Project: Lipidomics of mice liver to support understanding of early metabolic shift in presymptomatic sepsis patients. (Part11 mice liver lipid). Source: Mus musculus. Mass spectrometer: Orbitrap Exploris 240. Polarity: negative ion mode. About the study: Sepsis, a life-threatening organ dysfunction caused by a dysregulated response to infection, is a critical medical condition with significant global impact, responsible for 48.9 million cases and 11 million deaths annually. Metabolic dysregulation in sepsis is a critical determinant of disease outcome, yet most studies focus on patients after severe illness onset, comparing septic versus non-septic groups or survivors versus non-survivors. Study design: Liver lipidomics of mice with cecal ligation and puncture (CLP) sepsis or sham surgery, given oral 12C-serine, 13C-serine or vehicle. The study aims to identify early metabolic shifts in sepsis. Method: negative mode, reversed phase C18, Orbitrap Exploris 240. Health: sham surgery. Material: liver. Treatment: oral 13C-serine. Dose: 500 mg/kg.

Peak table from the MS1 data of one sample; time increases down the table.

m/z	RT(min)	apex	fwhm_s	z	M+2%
229.920	6.33	1.0e5	10	-	-
967.169	6.33	9.9e4	4	-	-
940.537	6.33	9.9e4	6	-	-
727.107	6.34	6.9e5	6	1	87
893.155	6.34	5.8e5	7	1	91
954.048	6.34	3.4e5	6	1	-
931.144	6.34	2.6e5	6	1	-
771.518	6.34	2.4e5	10	-	-
878.522	6.34	1.9e5	7	-	-
978.130	6.34	1.7e5	4	-	-
786.507	6.35	2.7e5	10	-	-
1007.147	6.35	2.2e5	6	1	-
880.155	6.35	1.7e5	8	-	-
857.131	6.35	1.6e5	4	-	-
271.007	6.35	1.4e5	8	-	-
885.550	6.35	1.0e5	3	-	-
341.049	6.36	4.0e5	17	-	-
952.051	6.36	3.5e5	7	-	-
963.078	6.36	2.0e5	5	-	-
204.974	6.36	1.8e5	10	-	-
804.101	6.36	1.4e5	2	1	-
254.956	6.36	1.2e5	7	-	-
929.131	6.36	1.1e5	4	-	-
421.226	6.36	9.1e4	4	-	-
493.242	6.37	5.7e5	12	1	-
346.018	6.37	2.3e5	13	-	-
215.868	6.37	1.6e5	9	-	-
712.492	6.38	6.5e5	8	1	14
299.002	6.38	4.2e5	12	-	-
207.837	6.38	2.3e5	9	-	-
252.997	6.38	1.6e5	12	-	-
306.937	6.38	9.0e4	9	-	-
607.328	6.40	1.5e5	10	1	-
261.892	6.40	1.0e5	9	-	-
255.822	6.41	1.1e5	7	-	-
228.960	6.42	1.6e5	13	-	-
219.845	6.43	3.6e5	12	-	-
221.842	6.43	2.5e5	10	-	-
205.840	6.43	2.1e5	10	-	-
257.819	6.43	1.1e5	11	-	-
769.148	6.44	2.1e5	6	1	-
873.159	6.44	1.0e5	7	-	-
979.132	6.46	1.1e5	3	-	-
733.481	6.47	1.4e5	8	-	-
248.960	6.48	1.1e5	10	-	-
863.164	6.49	2.9e5	9	1	-
812.117	6.49	2.6e5	6	-	-
294.885	6.49	2.1e5	12	-	-
830.495	6.49	1.9e5	3	-	-
231.932	6.49	1.4e5	2	-	-
777.064	6.50	3.8e5	7	-	-
773.533	6.50	2.5e5	4	-	-
868.048	6.52	6.2e5	7	1	-
841.071	6.52	5.5e5	5	1	77
826.100	6.52	5.2e5	5	-	-
800.100	6.52	2.8e5	3	-	-
766.096	6.53	4.4e5	6	1	-
813.193	6.53	4.0e5	6	-	-
781.068	6.53	3.6e5	8	-	-
834.116	6.53	3.0e5	4	-	-
752.157	6.53	3.0e5	6	-	-
835.117	6.53	2.6e5	3	-	-
831.044	6.54	6.9e5	4	1	-
662.110	6.54	6.1e5	6	1	-
878.077	6.54	5.6e5	6	1	55
867.127	6.54	5.0e5	5	-	-
227.496	6.54	2.9e5	7	-	-
434.872	6.54	2.8e5	21	-	-
754.178	6.55	6.7e5	6	-	-
850.124	6.55	6.7e5	5	1	42
870.047	6.55	5.0e5	8	1	-
742.156	6.55	4.9e5	8	1	-
227.493	6.55	2.8e5	6	-	-
784.100	6.55	2.4e5	5	-	-
785.058	6.55	2.3e5	7	-	-
567.088	6.56	5.3e5	7	1	-
868.531	6.56	4.7e5	8	1	-
570.846	6.56	3.0e5	12	-	-
783.062	6.57	4.0e5	7	-	-
611.132	6.58	4.0e5	7	1	-
719.107	6.58	3.0e5	3	-	-
638.834	6.58	2.1e5	8	-	-
341.049	6.58	1.8e5	3	-	-
788.545	6.60	5.3e5	8	1	-
1007.148	6.60	2.5e5	5	-	-
217.866	6.61	2.7e5	3	-	-
590.197	6.61	1.5e5	6	-	-
544.194	6.61	1.4e5	5	-	-
569.195	6.62	4.2e5	6	1	69
378.918	6.62	2.9e5	9	-	-
563.334	6.62	2.4e5	6	1	-
446.845	6.62	9.7e4	5	-	-
558.215	6.63	5.1e5	7	1	-
600.225	6.63	2.2e5	5	1	56
229.920	6.63	1.2e5	6	-	-
321.904	6.63	1.1e5	5	-	-
308.907	6.63	9.3e4	6	-	-
955.122	6.63	8.7e4	7	-	-
590.333	6.65	3.5e5	7	-	-
421.226	6.65	1.9e5	7	1	-
248.960	6.65	1.8e5	6	-	-
297.153	6.65	1.5e5	6	-	-
226.966	6.65	1.4e5	5	-	-
931.678	6.65	1.3e5	4	-	-
248.849	6.65	1.3e5	3	-	-
274.960	6.65	1.3e5	7	-	-
316.887	6.65	1.1e5	5	-	-
597.304	6.66	2.8e5	7	-	-
343.995	6.66	1.8e5	7	-	-
887.671	6.66	1.7e5	4	1	-
519.327	6.66	1.0e5	6	-	-
446.906	6.66	8.7e4	4	-	-
219.845	6.67	2.9e5	7	-	-
215.868	6.67	2.1e5	7	-	-
221.842	6.68	1.9e5	7	-	-
969.172	6.68	1.1e5	7	-	-
502.137	6.69	9.5e4	6	-	-
953.123	6.69	9.2e4	9	-	-
249.978	6.70	4.0e5	7	-	-
239.949	6.70	2.9e5	5	-	-
235.926	6.70	2.5e5	9	-	-
229.874	6.70	1.4e5	7	-	-
212.911	6.70	8.9e4	5	-	-
271.921	6.70	8.8e4	7	-	-
208.977	6.71	1.4e5	26	-	-
815.554	6.72	3.2e5	7	1	-
1117.496	6.72	2.2e5	13	1	-
1038.481	6.72	2.0e5	14	1	-
931.141	6.72	1.6e5	3	-	-
877.523	6.72	1.5e5	7	1	-
306.937	6.72	1.3e5	10	-	-
934.129	6.72	1.1e5	5	-	-
1054.459	6.72	1.1e5	13	-	-
950.177	6.72	1.0e5	5	-	-
1132.467	6.72	9.7e4	16	-	-
977.510	6.72	9.1e4	4	-	-
982.524	6.73	4.8e5	12	1	-
1111.479	6.73	1.9e5	13	-	-
712.492	6.73	1.3e5	7	-	-
1246.452	6.73	9.9e4	5	-	-
203.087	6.74	3.1e5	12	-	-
1041.484	6.74	1.8e5	10	1	-
1037.493	6.74	1.7e5	9	-	-
1109.474	6.74	1.4e5	5	-	-
976.130	6.74	1.2e5	11	-	-
978.131	6.74	1.0e5	10	-	-
512.166	6.74	9.6e4	8	-	-
729.108	6.75	6.7e5	6	1	20
491.359	6.75	3.2e5	18	1	-
965.543	6.75	2.6e5	11	-	-
863.537	6.75	1.2e5	11	-	-
1056.537	6.75	1.1e5	12	-	-
962.080	6.75	9.7e4	4	-	-
745.120	6.75	9.6e4	5	-	-
877.214	6.77	5.7e5	9	1	68
909.552	6.77	4.3e5	6	1	-
313.078	6.77	3.4e5	14	1	-
655.068	6.77	1.7e5	5	-	-
790.540	6.77	1.4e5	7	1	-
863.163	6.77	1.3e5	8	1	86
565.281	6.77	1.1e5	24	-	-
212.894	6.77	9.3e4	9	-	-
922.559	6.77	8.8e4	10	-	-
739.510	6.78	6.0e5	9	1	-
842.531	6.78	5.7e5	11	-	-
223.028	6.78	4.3e5	14	-	-
804.197	6.78	1.3e5	7	-	-
746.120	6.78	9.5e4	6	-	-
240.059	6.78	9.0e4	10	-	-
867.549	6.79	4.8e5	11	1	22
494.245	6.79	4.0e5	24	1	-
880.213	6.79	2.3e5	10	-	-
203.074	6.79	1.7e5	9	-	-
844.537	6.79	1.3e5	10	-	-
212.643	6.79	1.1e5	9	-	-
805.195	6.79	1.1e5	6	-	-
903.525	6.80	4.3e5	11	-	-
935.529	6.80	3.4e5	10	-	-
607.328	6.80	2.9e5	20	-	-
203.082	6.80	2.0e5	9	-	-
201.071	6.80	2.0e5	8	-	-
998.494	6.80	1.7e5	12	1	78
985.541	6.80	1.4e5	11	-	-
1006.484	6.80	1.1e5	7	-	-
347.020	6.80	1.0e5	22	-	-
1033.531	6.80	9.9e4	12	-	-
921.556	6.81	2.7e5	10	-	-
1012.534	6.81	2.4e5	11	1	-
971.496	6.81	1.8e5	12	-	-
465.247	6.81	1.3e5	22	-	-
996.491	6.81	1.2e5	10	-	-
522.195	6.81	1.1e5	11	-	-
1110.476	6.82	3.4e5	12	-	-
803.195	6.82	2.0e5	8	-	-
1064.479	6.82	1.6e5	12	-	-
881.211	6.82	1.6e5	8	-	-
966.543	6.82	1.5e5	9	-	-
875.145	6.82	1.4e5	10	-	-
535.288	6.82	1.0e5	10	-	-
1042.489	6.82	9.1e4	6	-	-
